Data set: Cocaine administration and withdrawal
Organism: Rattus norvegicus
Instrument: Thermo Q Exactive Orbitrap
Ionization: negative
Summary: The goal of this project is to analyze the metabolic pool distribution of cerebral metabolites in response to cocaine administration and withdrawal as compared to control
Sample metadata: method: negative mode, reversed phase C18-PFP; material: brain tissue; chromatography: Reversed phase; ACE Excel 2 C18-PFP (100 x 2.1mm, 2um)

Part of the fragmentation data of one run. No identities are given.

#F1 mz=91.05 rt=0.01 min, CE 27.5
mz,intensity
90.92,100
89.00,3
70.93,10
58.95,7

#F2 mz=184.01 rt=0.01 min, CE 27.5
mz,intensity
166.95,35
166.12,22
164.85,62
141.06,24
139.90,30
138.85,100
127.14,22
124.83,15
118.99,14
89.17,26

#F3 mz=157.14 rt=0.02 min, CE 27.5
mz,intensity
157.04,100
139.06,12
129.06,1
113.04,11
111.82,1
110.94,2
98.90,1
95.93,1
86.93,1
84.89,1

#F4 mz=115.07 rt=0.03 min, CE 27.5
mz,intensity
114.93,100
97.06,1
71.00,1

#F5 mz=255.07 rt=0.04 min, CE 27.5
mz,intensity
255.44,12
254.84,25
245.00,9
240.90,9
239.16,9
237.85,15
236.86,100
236.15,19
210.98,9
192.19,28

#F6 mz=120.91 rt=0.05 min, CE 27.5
mz,intensity
120.99,100
93.04,1
76.96,7

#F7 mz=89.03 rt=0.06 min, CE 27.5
mz,intensity
89.02,100
87.96,6

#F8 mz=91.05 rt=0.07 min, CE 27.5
mz,intensity
90.92,100
88.92,2
70.97,3
58.99,4

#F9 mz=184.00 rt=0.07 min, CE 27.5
mz,intensity
164.97,60
153.02,12
139.04,100
137.22,19
109.14,21
101.02,22
93.07,11
92.04,10
88.94,51
69.04,11

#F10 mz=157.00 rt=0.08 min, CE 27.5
mz,intensity
157.04,100
138.94,5
136.88,1
129.15,2
127.04,1
112.89,8
111.01,1
100.89,1
98.95,1
84.90,1

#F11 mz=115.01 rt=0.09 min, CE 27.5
mz,intensity
115.03,100
96.98,2
86.00,1
71.09,1

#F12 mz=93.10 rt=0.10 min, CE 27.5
mz,intensity
92.91,100
91.93,7

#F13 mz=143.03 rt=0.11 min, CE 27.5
mz,intensity
143.02,100
124.95,6
114.99,1
99.89,1
98.96,5
97.95,1
97.03,1
71.03,1

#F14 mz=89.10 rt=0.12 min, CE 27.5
mz,intensity
89.04,100
88.13,11

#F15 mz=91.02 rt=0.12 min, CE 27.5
mz,intensity
91.06,100
88.88,2
70.87,7
58.96,4

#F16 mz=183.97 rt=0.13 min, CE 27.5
mz,intensity
166.16,10
165.01,100
154.82,13
141.10,16
139.88,20
138.96,75
109.09,11
101.08,32
97.23,16
88.99,27

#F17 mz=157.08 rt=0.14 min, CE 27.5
mz,intensity
157.04,100
139.02,4
128.96,1
126.88,1
116.94,1
113.09,7
99.09,1
97.09,1
87.13,1

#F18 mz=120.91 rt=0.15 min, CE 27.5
mz,intensity
120.89,100
77.09,5

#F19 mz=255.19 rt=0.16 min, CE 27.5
mz,intensity
255.16,21
245.88,16
237.95,5
236.84,100
212.15,5
210.88,13
195.25,8
191.93,4
187.20,7
131.96,3

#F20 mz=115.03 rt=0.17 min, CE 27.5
mz,intensity
114.94,100
96.98,2
70.92,3

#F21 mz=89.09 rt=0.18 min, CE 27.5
mz,intensity
88.99,100
88.07,12

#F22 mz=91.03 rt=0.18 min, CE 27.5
mz,intensity
91.01,100
89.05,2
70.96,6
59.06,4

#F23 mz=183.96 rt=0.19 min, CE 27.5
mz,intensity
166.02,29
165.10,77
155.03,18
153.14,28
139.07,100
112.87,15
110.90,11
109.08,24
92.02,12
89.05,58

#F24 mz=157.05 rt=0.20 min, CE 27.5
mz,intensity
157.09,100
139.21,4
127.07,1
121.06,1
117.06,1
114.88,1
113.02,5
111.21,1
99.01,1
71.04,1

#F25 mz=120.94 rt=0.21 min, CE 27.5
mz,intensity
120.97,100
92.86,2
76.90,3

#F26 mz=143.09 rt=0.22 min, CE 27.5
mz,intensity
143.03,100
125.03,7
114.90,1
114.04,1
98.81,6
96.93,1
82.98,1

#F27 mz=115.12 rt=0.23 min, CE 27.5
mz,intensity
114.97,100
96.97,2
70.93,2

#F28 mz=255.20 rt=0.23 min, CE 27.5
mz,intensity
255.52,42
245.53,22
240.15,10
238.14,36
236.97,100
236.04,36
210.90,28
192.14,15
137.01,6
91.07,7

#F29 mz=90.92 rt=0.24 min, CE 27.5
mz,intensity
90.99,100
89.03,2
70.98,2
58.96,3

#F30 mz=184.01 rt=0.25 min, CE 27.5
mz,intensity
165.02,100
141.02,17
139.95,14
139.13,72
124.96,20
111.26,11
109.04,16
100.95,25
88.95,52
56.76,10

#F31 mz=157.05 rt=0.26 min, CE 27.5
mz,intensity
157.03,100
148.81,1
139.11,6
127.02,1
125.08,2
114.00,1
113.10,7
111.06,1
101.01,1
96.95,1

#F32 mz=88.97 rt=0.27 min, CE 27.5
mz,intensity
88.95,100
88.08,5

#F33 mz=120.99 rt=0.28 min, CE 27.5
mz,intensity
120.92,100
77.03,2

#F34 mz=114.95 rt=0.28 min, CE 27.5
mz,intensity
115.03,100
96.93,2
70.90,2

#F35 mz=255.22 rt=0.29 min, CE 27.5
mz,intensity
255.09,29
245.84,12
237.89,9
237.00,100
235.90,17
233.00,4
227.05,6
219.29,3
211.01,6
186.76,4

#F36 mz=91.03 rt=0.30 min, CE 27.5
mz,intensity
90.89,100
89.03,3
70.99,6
58.95,5

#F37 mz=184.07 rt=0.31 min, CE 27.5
mz,intensity
165.05,67
154.95,21
150.87,7
141.07,18
139.83,18
139.09,100
122.58,12
101.02,24
97.05,9
89.01,45

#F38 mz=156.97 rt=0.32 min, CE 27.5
mz,intensity
157.01,100
142.05,1
141.08,1
138.96,7
113.01,9
112.00,2
111.13,1
99.06,1
98.07,1
59.04,1

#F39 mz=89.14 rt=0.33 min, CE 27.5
mz,intensity
89.01,100
58.95,1

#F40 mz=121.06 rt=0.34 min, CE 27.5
mz,intensity
120.94,100
93.12,1
77.03,2

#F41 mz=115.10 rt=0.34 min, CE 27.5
mz,intensity
115.01,100
96.89,2
70.95,1

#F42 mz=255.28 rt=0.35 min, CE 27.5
mz,intensity
255.20,29
245.28,6
241.30,6
238.11,4
236.95,100
235.97,11
232.01,22
225.24,3
211.20,4
199.18,5

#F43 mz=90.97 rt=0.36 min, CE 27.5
mz,intensity
90.94,100
88.86,4
70.94,8
58.95,4

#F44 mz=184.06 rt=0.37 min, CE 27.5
mz,intensity
167.07,16
166.05,21
165.00,59
153.03,11
141.14,18
140.10,21
139.05,100
101.04,22
89.05,40
56.98,12

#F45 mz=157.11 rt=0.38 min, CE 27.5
mz,intensity
157.05,100
138.89,7
129.11,2
128.11,1
126.91,1
115.47,1
112.86,6
110.74,1
101.08,1
95.12,1

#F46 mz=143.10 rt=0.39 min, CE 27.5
mz,intensity
143.10,100
124.85,5
113.97,1
99.99,1
99.03,5
98.13,1
96.96,1
68.90,1

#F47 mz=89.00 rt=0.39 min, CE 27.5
mz,intensity
89.01,100
88.07,8

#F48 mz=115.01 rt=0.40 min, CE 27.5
mz,intensity
114.98,100
96.92,2
71.02,2

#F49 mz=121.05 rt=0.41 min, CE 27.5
mz,intensity
120.90,100
102.96,1
76.93,7

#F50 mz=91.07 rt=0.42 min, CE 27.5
mz,intensity
90.97,100
88.95,4
70.95,9
58.95,4

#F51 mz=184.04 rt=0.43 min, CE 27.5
mz,intensity
166.06,24
165.16,40
140.97,16
140.08,22
138.98,100
124.98,30
109.16,12
101.06,12
97.02,18
89.02,42

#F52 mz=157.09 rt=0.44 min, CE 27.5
mz,intensity
157.05,100
139.00,7
138.06,1
116.94,1
114.51,1
113.02,6
112.39,2

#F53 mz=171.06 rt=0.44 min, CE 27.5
mz,intensity
171.11,100
154.15,4
153.09,26
151.91,9
143.09,2
127.04,30
125.93,6
125.22,6
113.25,2
74.94,2

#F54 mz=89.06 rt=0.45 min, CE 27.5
mz,intensity
88.88,100
87.85,7

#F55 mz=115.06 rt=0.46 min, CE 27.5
mz,intensity
114.95,100
96.89,1
70.84,2
59.09,1

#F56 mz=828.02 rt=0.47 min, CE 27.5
mz,intensity
810.80,14
808.99,33
801.43,8
791.92,17
773.24,65
771.06,100
765.94,6
733.17,49
719.98,8
647.16,54

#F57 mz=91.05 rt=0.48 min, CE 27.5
mz,intensity
90.91,100
89.07,2
70.89,9
59.03,2

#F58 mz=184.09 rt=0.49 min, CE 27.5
mz,intensity
165.04,80
154.94,12
153.02,19
141.19,32
140.01,13
139.09,100
125.02,28
101.05,31
88.92,28
72.48,10

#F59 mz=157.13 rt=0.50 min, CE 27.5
mz,intensity
157.07,100
139.11,7
138.14,1
128.00,2
126.85,1
124.99,2
112.99,5
111.95,1
97.11,2
95.04,2

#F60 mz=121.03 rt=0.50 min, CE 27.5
mz,intensity
120.90,100
77.01,5

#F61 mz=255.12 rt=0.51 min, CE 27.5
mz,intensity
255.23,25
245.78,24
245.11,9
238.01,13
236.94,100
235.99,6
211.17,13
210.10,17
192.00,19
184.16,4

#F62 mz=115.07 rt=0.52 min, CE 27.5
mz,intensity
114.94,100
96.93,1
73.08,1
71.03,1

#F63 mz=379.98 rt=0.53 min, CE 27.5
mz,intensity
361.95,16
361.00,5
335.95,9
334.92,2
292.01,2
283.16,9
282.05,100
263.91,2
176.93,2
158.80,12

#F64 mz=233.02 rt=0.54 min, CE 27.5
mz,intensity
214.93,6
170.97,19
144.95,100
127.04,2

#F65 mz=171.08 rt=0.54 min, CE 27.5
mz,intensity
171.02,2
126.94,100

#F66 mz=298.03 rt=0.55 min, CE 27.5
mz,intensity
279.88,100
252.98,1
236.05,19
156.99,25
139.91,2
112.98,2

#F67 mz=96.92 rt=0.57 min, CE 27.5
mz,intensity
97.02,100
79.08,1

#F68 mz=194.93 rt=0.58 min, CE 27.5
mz,intensity
176.97,100
96.89,6

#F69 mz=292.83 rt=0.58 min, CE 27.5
mz,intensity
194.93,100

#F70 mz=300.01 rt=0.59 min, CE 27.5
mz,intensity
281.99,88
263.97,16
251.97,1
201.05,6
198.95,100
184.01,9
180.90,2
166.07,2
154.04,1
96.88,53

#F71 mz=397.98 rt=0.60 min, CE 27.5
mz,intensity
300.08,100

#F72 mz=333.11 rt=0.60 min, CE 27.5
mz,intensity
242.07,3
241.04,66
171.01,2
154.01,3
152.97,100

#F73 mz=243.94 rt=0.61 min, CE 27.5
mz,intensity
199.76,57
198.73,16
197.72,3
181.86,72
181.13,20
179.63,1
168.05,3
145.97,39
128.05,1
96.90,100

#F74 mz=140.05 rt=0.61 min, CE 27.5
mz,intensity
139.92,34
78.93,100

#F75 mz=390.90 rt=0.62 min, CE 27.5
mz,intensity
333.10,2
194.99,100
129.01,1

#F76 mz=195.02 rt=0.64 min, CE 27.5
mz,intensity
177.03,32
158.97,14
128.98,100
98.90,5
86.99,1
74.96,2

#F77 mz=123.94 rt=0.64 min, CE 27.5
mz,intensity
124.02,100

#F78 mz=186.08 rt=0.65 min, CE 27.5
mz,intensity
168.02,61
167.03,100
166.09,40
147.99,37
147.00,51
145.97,20
140.91,20
124.09,31
92.95,21
92.09,24

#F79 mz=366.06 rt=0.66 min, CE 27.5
mz,intensity
321.97,6
321.00,8
310.90,9
306.16,6
281.05,7
276.13,9
246.17,6
186.07,23
185.04,15
178.96,100

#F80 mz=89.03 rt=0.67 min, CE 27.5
mz,intensity
88.88,100
70.88,13
59.03,8

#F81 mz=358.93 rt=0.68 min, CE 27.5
mz,intensity
314.87,15
297.01,10
288.89,11
274.96,18
273.89,100
273.04,42
236.91,19
220.88,43
171.12,6
166.97,10

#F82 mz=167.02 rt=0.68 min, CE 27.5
mz,intensity
166.97,100
124.94,2
124.00,40
96.97,1
95.97,1

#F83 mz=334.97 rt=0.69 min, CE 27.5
mz,intensity
167.07,100

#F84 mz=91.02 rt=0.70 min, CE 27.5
mz,intensity
91.08,100
88.97,2
70.97,2
59.02,2

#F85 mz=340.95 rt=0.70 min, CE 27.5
mz,intensity
322.99,42
298.04,24
249.97,20
220.91,13
178.91,100
166.99,75
161.03,45
154.12,23
143.03,18
112.94,21

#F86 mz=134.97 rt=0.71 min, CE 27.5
mz,intensity
134.99,6
91.02,100

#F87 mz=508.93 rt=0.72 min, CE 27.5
mz,intensity
166.97,100

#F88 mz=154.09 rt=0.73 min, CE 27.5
mz,intensity
154.04,100
136.98,12
136.00,12
110.03,1
109.08,1
93.02,1

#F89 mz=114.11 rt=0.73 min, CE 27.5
mz,intensity
114.10,100

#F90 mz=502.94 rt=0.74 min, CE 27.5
mz,intensity
484.97,71
442.98,6
425.04,100
341.06,10
327.95,3
280.82,31
262.80,16
221.12,21
179.07,14
160.97,4

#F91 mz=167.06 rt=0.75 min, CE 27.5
mz,intensity
166.98,100
125.00,3
123.99,45
107.97,1
106.92,14
102.03,2
99.92,1
80.92,1

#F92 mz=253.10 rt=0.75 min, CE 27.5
mz,intensity
179.04,100
161.03,49
150.98,12
143.03,37
130.96,11
118.93,33
112.90,29
101.03,36
90.99,9
89.07,29

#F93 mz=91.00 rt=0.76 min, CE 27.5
mz,intensity
91.03,100
88.94,2
71.01,4
59.07,2

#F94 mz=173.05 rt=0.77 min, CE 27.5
mz,intensity
173.06,3
156.08,13
155.11,2
130.98,100

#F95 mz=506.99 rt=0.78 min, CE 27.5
mz,intensity
253.03,100

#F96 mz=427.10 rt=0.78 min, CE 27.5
mz,intensity
173.15,100
131.02,4

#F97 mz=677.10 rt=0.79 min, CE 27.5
mz,intensity
503.04,100
484.94,6
442.92,3
425.01,23
383.23,4
341.00,46
323.09,4
280.82,6
221.08,4

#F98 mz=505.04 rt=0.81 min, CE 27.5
mz,intensity
443.83,8
426.01,17
425.34,13
341.98,100
340.94,55
324.09,36
323.04,21
179.97,15
178.98,28
160.90,9

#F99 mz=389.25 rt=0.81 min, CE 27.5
mz,intensity
373.07,3
371.99,100
345.32,2
328.92,4
327.96,18
286.18,2
285.01,36
165.92,2
164.94,49
121.90,2

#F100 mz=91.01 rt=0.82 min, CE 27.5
mz,intensity
90.86,100
88.94,4
70.94,9
59.04,6

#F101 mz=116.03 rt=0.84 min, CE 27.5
mz,intensity
116.11,100

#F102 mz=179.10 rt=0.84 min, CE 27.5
mz,intensity
178.94,100
160.92,3
151.10,2
150.20,1
142.94,1
136.95,2
135.86,37
76.92,1

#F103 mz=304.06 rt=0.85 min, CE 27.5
mz,intensity
286.10,1
260.03,3
224.98,10
223.99,100
222.04,6
180.13,2
177.91,2
149.00,4

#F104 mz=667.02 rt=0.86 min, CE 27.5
mz,intensity
605.87,8
604.89,11
588.04,6
587.07,6
504.15,35
503.03,100
424.89,17
342.08,11
340.98,65
323.16,7

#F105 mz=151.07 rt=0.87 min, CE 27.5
mz,intensity
150.96,100
107.99,10
73.91,3

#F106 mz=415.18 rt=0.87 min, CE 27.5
mz,intensity
280.89,2
263.06,10
262.08,100
253.14,10
235.11,7
221.04,5
219.09,6
178.99,28
160.96,6
142.96,6

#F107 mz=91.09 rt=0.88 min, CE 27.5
mz,intensity
90.96,100
89.02,5
70.89,10
58.98,7

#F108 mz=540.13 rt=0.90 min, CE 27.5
mz,intensity
522.17,8
427.20,8
426.01,94
409.07,16
408.06,91
347.08,4
346.11,69
329.13,10
328.04,100
272.94,30

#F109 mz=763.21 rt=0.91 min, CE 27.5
mz,intensity
745.19,59
665.21,36
587.02,48
545.17,83
503.22,53
502.56,18
383.10,43
346.10,100
341.16,83
323.15,19

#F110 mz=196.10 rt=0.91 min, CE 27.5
mz,intensity
179.99,6
178.97,100
177.07,4
154.04,3
153.07,4
151.96,60
134.95,38
133.99,6
128.96,13
71.93,3

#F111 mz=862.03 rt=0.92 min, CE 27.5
mz,intensity
665.17,100
646.99,5
604.93,9
587.06,16
545.18,8
503.08,45
443.04,6
424.81,3
383.20,4
340.97,10

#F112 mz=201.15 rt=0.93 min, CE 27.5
mz,intensity
183.03,1
156.89,1
156.05,100

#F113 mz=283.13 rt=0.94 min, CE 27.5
mz,intensity
151.98,5
150.94,100

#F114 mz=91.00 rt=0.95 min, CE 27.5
mz,intensity
90.92,100
88.95,5
70.98,11
59.00,7

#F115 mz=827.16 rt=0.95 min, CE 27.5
mz,intensity
767.01,22
749.15,40
707.27,24
664.96,100
604.89,21
587.22,32
545.15,29
502.96,51
341.11,14
323.16,72

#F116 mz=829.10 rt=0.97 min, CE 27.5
mz,intensity
749.00,16
666.06,48
664.98,100
605.02,23
587.03,24
545.16,15
504.11,15
502.95,54
340.92,17
323.04,32

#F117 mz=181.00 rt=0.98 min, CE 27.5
mz,intensity
180.96,100
139.01,4
137.94,70
136.91,5
122.03,5

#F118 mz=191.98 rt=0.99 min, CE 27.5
mz,intensity
148.08,100
